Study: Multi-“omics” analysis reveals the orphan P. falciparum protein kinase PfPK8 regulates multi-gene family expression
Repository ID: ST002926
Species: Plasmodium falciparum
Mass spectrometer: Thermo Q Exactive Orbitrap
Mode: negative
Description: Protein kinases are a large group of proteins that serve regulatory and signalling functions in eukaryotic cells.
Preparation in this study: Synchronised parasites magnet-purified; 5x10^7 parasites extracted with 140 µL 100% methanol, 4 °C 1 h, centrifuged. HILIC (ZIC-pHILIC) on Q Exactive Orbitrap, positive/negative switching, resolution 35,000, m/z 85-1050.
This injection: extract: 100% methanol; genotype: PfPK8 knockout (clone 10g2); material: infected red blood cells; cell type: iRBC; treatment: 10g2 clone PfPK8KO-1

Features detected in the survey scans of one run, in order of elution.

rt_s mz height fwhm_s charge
878 158.082 7.0e4 23 -
878 483.185 6.2e4 14 -
878 334.076 5.9e4 6 -
878 518.272 5.5e4 6 -
879 478.092 1.8e5 8 -
879 439.087 1.2e5 7 -
879 309.082 1.2e5 7 -
879 269.089 9.7e4 9 -
879 343.118 7.8e4 8 -
879 259.057 7.4e4 8 -
879 556.068 6.1e4 5 -
879 342.000 5.5e4 5 -
880 351.070 3.6e5 8 1
880 154.012 3.2e5 11 -
880 326.026 3.1e5 7 -
880 623.343 9.1e4 8 -
880 849.510 7.9e4 7 -
880 283.105 7.4e4 9 -
880 169.986 5.9e4 11 -
880 628.057 5.9e4 8 -
880 176.044 5.9e4 8 -
880 478.062 5.9e4 6 -
880 103.004 5.8e4 9 -
881 161.046 4.0e5 20 -
881 193.065 3.8e5 13 -
881 343.020 3.8e5 7 -
881 119.035 3.5e5 16 -
881 496.241 2.6e5 17 -
881 326.076 1.5e5 8 -
881 600.229 6.9e4 7 -
881 96.960 6.1e4 8 -
881 365.002 5.9e4 4 -
881 248.984 5.5e4 8 -
881 99.045 5.0e4 13 -
882 113.024 5.0e5 18 -
882 428.215 4.3e5 15 1
882 143.035 2.6e5 21 -
882 132.048 2.2e5 18 -
882 303.023 1.6e5 7 -
882 112.974 1.2e5 8 -
882 149.046 1.1e5 12 -
882 154.075 1.0e5 10 -
882 526.086 6.7e4 7 -
883 487.110 4.2e5 7 1
883 208.078 1.1e5 10 -
883 87.009 8.0e4 16 -
883 225.062 6.2e4 11 -
883 509.092 5.4e4 6 -
884 265.068 3.8e5 10 -
884 133.028 2.4e5 14 -
884 287.100 1.3e5 19 -
884 155.059 8.7e4 26 -
884 191.020 7.7e4 9 -
884 337.078 6.4e4 13 -
885 631.200 4.8e5 7 1
885 789.141 3.4e5 11 1
885 354.072 2.8e5 11 -
885 114.020 2.5e5 15 -
885 117.027 1.4e5 10 -
885 670.177 1.3e5 8 -
885 495.043 1.2e5 7 -
885 470.166 8.4e4 12 -
885 470.114 8.2e4 7 -
885 495.160 7.9e4 9 -
885 653.182 6.9e4 5 -
885 973.210 6.6e4 9 -
885 517.142 5.8e4 7 -
885 478.049 5.0e4 5 -
886 112.977 2.5e5 11 -
886 456.066 2.4e5 9 -
886 112.994 2.0e5 11 -
886 639.133 1.5e5 9 -
886 170.991 1.2e5 14 -
886 947.304 1.1e5 4 -
886 811.265 1.1e5 7 -
886 497.245 7.3e4 14 -
886 254.080 7.1e4 10 -
886 853.244 6.2e4 9 -
886 111.020 3.7e5 529 -
886 814.266 2.4e5 7 -
886 362.122 2.0e5 9 1
886 242.080 9.8e4 10 -
886 725.252 7.3e4 6 -
887 229.012 2.5e5 13 -
887 678.227 1.9e5 7 -
887 972.208 1.8e5 12 -
887 99.009 1.1e5 12 -
887 164.072 5.9e4 13 -
888 200.069 4.1e5 13 -
888 154.028 1.9e5 11 -
888 609.087 1.6e5 13 -
888 861.293 1.1e5 6 -
888 498.163 1.0e5 6 -
888 489.144 7.7e4 11 -
888 296.052 6.2e4 9 -
889 337.128 4.6e5 17 1
889 244.033 3.7e5 13 -
889 112.978 2.4e5 4 -
889 182.042 2.0e5 9 -
889 322.988 1.7e5 14 -
889 300.086 1.2e5 7 -
889 426.166 9.7e4 11 -
890 95.961 4.0e5 13 -
890 167.035 4.0e5 12 -
890 280.023 3.0e5 10 -
890 681.228 2.9e5 8 1
890 864.295 1.3e5 6 -
890 728.255 1.3e5 9 -
890 545.189 1.1e5 9 -
890 822.200 9.7e4 10 -
890 1155.275 9.6e4 10 -
890 911.323 7.8e4 5 -
890 415.232 7.2e4 10 -
890 647.065 6.5e4 7 -
891 123.993 1.7e5 11 -
891 731.257 1.7e5 6 1
891 226.049 1.6e5 10 -
891 346.056 1.5e5 13 -
891 610.191 1.0e5 8 -
891 98.974 9.1e4 8 -
891 218.035 9.1e4 14 -
891 520.195 7.9e4 7 -
891 726.242 7.6e4 5 -
891 914.324 5.5e4 6 -
892 148.531 3.3e5 12 -
892 96.976 2.3e5 13 -
892 117.028 2.0e5 11 -
892 117.008 1.5e5 4 -
892 792.155 9.4e4 9 -
892 161.011 8.4e4 7 -
892 175.025 6.6e4 7 -
893 96.964 2.0e5 6 -
893 481.136 1.6e5 12 -
893 129.019 1.5e5 14 -
893 872.228 1.3e5 9 -
893 244.018 9.6e4 9 -
893 199.109 8.2e4 9 -
893 1055.298 7.7e4 7 -
893 449.108 6.6e4 9 -
893 632.173 6.0e4 12 -
893 874.325 5.4e4 5 -
893 703.263 5.4e4 11 -
893 691.257 5.2e4 5 -
893 180.952 5.2e4 13 -
894 325.125 2.3e5 10 -
894 689.161 2.2e5 11 1
894 877.327 1.7e5 7 1
894 218.103 1.5e5 12 -
894 1060.394 6.9e4 5 -
894 827.297 5.1e4 4 -
895 213.186 5.2e4 16 -
896 694.260 4.0e5 9 1
896 155.066 3.8e5 29 1
896 145.046 2.8e5 6 -
896 217.083 2.6e5 10 -
897 657.263 1.9e5 7 1
897 840.331 1.2e5 8 -
897 303.049 1.2e5 10 -
897 96.964 1.1e5 8 -
897 109.041 7.2e4 9 -
897 679.246 6.9e4 5 -
897 533.176 6.3e4 6 -
897 211.145 5.5e4 16 -
897 835.232 5.5e4 6 -
898 233.078 2.2e5 11 -
898 627.170 9.5e4 6 -
898 488.310 8.3e4 10 -
898 585.075 7.9e4 8 -
898 265.021 7.4e4 10 -
898 469.099 5.6e4 8 -
898 363.098 5.1e4 13 -
898 243.028 5.0e4 9 -
899 300.132 3.2e5 9 1
899 444.105 2.2e5 9 -
899 300.049 1.3e5 14 -
899 597.397 1.0e5 9 1
899 327.141 8.4e4 8 -
899 302.148 7.3e4 9 -
899 773.242 6.8e4 7 -
899 112.973 6.7e4 20 -
900 313.113 4.2e5 8 -
900 146.059 2.8e5 10 -
900 474.196 1.7e5 7 -
900 154.048 1.1e5 15 -
900 98.967 9.7e4 54 -
900 496.180 9.7e4 6 -
900 590.175 6.9e4 6 -
900 741.501 6.6e4 12 -
901 274.105 4.8e5 10 1
901 167.044 3.1e5 11 -
901 487.306 2.8e5 16 -
901 489.303 1.1e5 13 -
901 229.045 9.4e4 8 -
901 523.084 9.1e4 8 -
901 125.036 6.5e4 9 -
901 541.206 6.4e4 8 -
901 329.087 6.4e4 7 -
901 713.475 5.9e4 8 -
901 119.050 5.8e4 6 -
901 700.168 5.7e4 6 -
